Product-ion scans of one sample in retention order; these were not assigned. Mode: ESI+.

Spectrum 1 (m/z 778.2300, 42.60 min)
280.9893 (10), 371.0525 (13), 373.0217 (12), 429.0470 (9), 431.0960 (13), 447.0962 (10), 503.0601 (12), 504.0598 (10), 505.0816 (32), 743.1108 (100)

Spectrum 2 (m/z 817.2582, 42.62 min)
313.1836 (3), 599.4992 (24), 600.5396 (100), 601.5701 (70), 632.7198 (6), 633.6516 (27), 645.5435 (4), 653.1135 (5), 799.6932 (4), 800.6276 (4)

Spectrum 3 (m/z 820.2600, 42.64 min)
194.9625 (9), 602.5040 (8), 625.5784 (27), 626.6512 (7), 634.7252 (7), 635.7350 (8), 647.5779 (100), 648.6270 (40), 761.5679 (8), 802.6534 (9)

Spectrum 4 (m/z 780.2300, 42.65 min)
372.1628 (8), 373.1078 (12), 431.0827 (16), 447.1513 (7), 449.0733 (6), 505.1032 (20), 506.0796 (13), 507.0964 (23), 523.1166 (6), 745.0690 (100)

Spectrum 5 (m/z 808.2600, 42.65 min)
184.0734 (100), 185.0785 (7), 214.9484 (13), 371.1689 (6), 445.4355 (5), 673.2322 (6), 718.9673 (6), 747.2219 (5), 748.5519 (6), 781.7011 (5)

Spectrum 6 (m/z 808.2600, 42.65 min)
283.0421 (21), 357.0531 (23), 373.0795 (28), 431.0499 (30), 448.0894 (18), 505.1127 (40), 506.1691 (33), 507.1175 (37), 623.5619 (45), 745.1261 (100)

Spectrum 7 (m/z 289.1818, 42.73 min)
143.1149 (12), 172.8884 (10), 193.2090 (12), 215.2665 (11), 229.2602 (16), 230.2774 (12), 245.1128 (10), 261.1069 (13), 271.2505 (100), 273.2819 (11)

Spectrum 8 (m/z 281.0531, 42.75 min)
265.0207 (14), 266.9999 (3), 281.0521 (100)

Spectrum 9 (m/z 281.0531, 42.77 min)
105.0002 (11), 203.0887 (6), 221.1334 (12), 223.0922 (10), 235.1942 (15), 239.2770 (6), 245.2043 (16), 263.1300 (100), 264.1431 (11), 265.0338 (13)

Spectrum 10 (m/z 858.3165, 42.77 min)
100.1123 (25), 120.9664 (18), 184.0733 (9), 207.9982 (100), 248.9813 (7), 283.0188 (17), 651.5342 (14), 673.5177 (33), 770.4726 (11), 771.4897 (54)

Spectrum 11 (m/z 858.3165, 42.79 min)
207.9511 (7), 282.9718 (10), 651.5697 (14), 673.5093 (77), 760.6002 (11), 769.6742 (7), 770.6340 (36), 771.5061 (100), 840.0403 (6), 840.7780 (6)

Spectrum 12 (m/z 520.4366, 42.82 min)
281.1090 (30), 282.0516 (23), 460.4279 (9), 475.4031 (64), 485.0808 (9), 502.3526 (46), 503.2718 (76), 504.1664 (100), 511.9394 (10), 520.4431 (18)

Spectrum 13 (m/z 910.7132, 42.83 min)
650.6576 (20), 725.5515 (22), 791.5265 (100), 823.6995 (17), 826.5948 (14), 847.6656 (16), 851.5870 (17), 875.6866 (14), 893.0648 (39), 893.6826 (14)

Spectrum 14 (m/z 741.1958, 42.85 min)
465.5170 (35), 629.3909 (41), 643.7505 (88), 677.7869 (43), 678.7146 (35), 680.8303 (71), 681.6448 (99), 722.8024 (56), 723.6136 (100), 724.5948 (67)

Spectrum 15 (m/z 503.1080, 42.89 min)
149.0451 (100), 167.0557 (23), 221.0847 (17), 281.0518 (63), 299.0623 (78), 326.9662 (13), 341.0185 (13), 344.9768 (48), 359.0295 (16), 415.0373 (26)

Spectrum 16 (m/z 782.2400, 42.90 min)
184.0500 (21), 747.1072 (100)

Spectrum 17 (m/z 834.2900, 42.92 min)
208.1089 (7), 355.1404 (12), 356.0648 (7), 371.1371 (7), 627.6488 (11), 649.6514 (100), 650.5089 (6), 747.5835 (72), 815.7454 (7), 816.7056 (9)

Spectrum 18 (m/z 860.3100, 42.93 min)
207.9438 (12), 600.5500 (13), 675.5642 (100), 743.3328 (12), 761.9491 (13), 772.4364 (26), 773.6056 (56), 801.2941 (12), 841.8663 (13), 842.6000 (26)

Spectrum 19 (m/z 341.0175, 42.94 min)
91.0575 (1), 324.9872 (37), 341.0183 (100)

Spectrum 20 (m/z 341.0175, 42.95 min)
281.2409 (3), 322.3224 (3), 323.2018 (11), 324.9499 (100), 325.9473 (6), 341.0141 (51)

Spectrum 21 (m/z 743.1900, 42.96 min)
195.0306 (36), 382.2333 (33), 383.3007 (30), 602.5227 (25), 645.5430 (32), 684.5974 (27), 699.1580 (45), 724.6512 (52), 725.5284 (100), 726.9685 (26)

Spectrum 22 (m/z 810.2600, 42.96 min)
283.0262 (32), 373.1462 (42), 375.1431 (30), 449.1553 (31), 506.1848 (29), 507.1644 (60), 508.2376 (31), 509.1543 (32), 625.6111 (82), 747.1566 (100)

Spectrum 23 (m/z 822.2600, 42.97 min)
355.1118 (28), 370.9763 (31), 575.5901 (74), 576.6010 (40), 604.5294 (51), 637.6733 (24), 649.7258 (27), 762.5624 (29), 766.4846 (72), 804.5237 (100)

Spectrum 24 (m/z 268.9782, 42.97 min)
252.9647 (2), 253.9548 (1), 268.9789 (100)

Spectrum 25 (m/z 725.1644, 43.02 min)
365.2465 (17), 552.1040 (13), 595.5431 (19), 605.8513 (13), 627.5950 (100), 665.4604 (26), 666.4978 (90), 667.5087 (19), 706.6105 (27), 707.6031 (28)

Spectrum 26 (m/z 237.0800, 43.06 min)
116.9683 (100), 134.9788 (12), 152.9894 (4), 195.0361 (98), 237.0833 (6)

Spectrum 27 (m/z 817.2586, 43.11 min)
219.2313 (100), 371.9785 (20), 518.6776 (16), 599.6484 (37), 600.6274 (60), 601.4294 (25), 632.5979 (78), 688.3730 (47), 744.4641 (70), 799.6996 (24)

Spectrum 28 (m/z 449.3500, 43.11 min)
99.1088 (20), 141.1214 (75), 142.1140 (56), 143.0936 (18), 289.0660 (32), 290.1595 (100), 291.1507 (97), 308.2588 (15), 309.2817 (18), 433.0913 (11)

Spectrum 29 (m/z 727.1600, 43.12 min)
489.1233 (17), 541.4749 (14), 587.5669 (10), 607.7933 (27), 629.7195 (100), 664.6177 (13), 667.6782 (15), 681.9868 (11), 708.6797 (28), 709.5729 (22)

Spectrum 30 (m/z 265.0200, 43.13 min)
123.1046 (5), 137.1021 (12), 177.2136 (9), 205.1417 (12), 207.2352 (10), 209.1720 (6), 220.1007 (6), 223.1395 (10), 246.2524 (9), 247.2452 (100)

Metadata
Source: Mus musculus
Mass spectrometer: LTQ Orbitrap Velos
Sample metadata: material: lung; time: 2 days; method: lipidomics LC-MS/MS positive mode, LTQ Orbitrap Velos; treatment: mock infection (PBS)
Dataset: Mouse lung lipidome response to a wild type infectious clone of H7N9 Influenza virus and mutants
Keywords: omics, lipidomics, H7N9
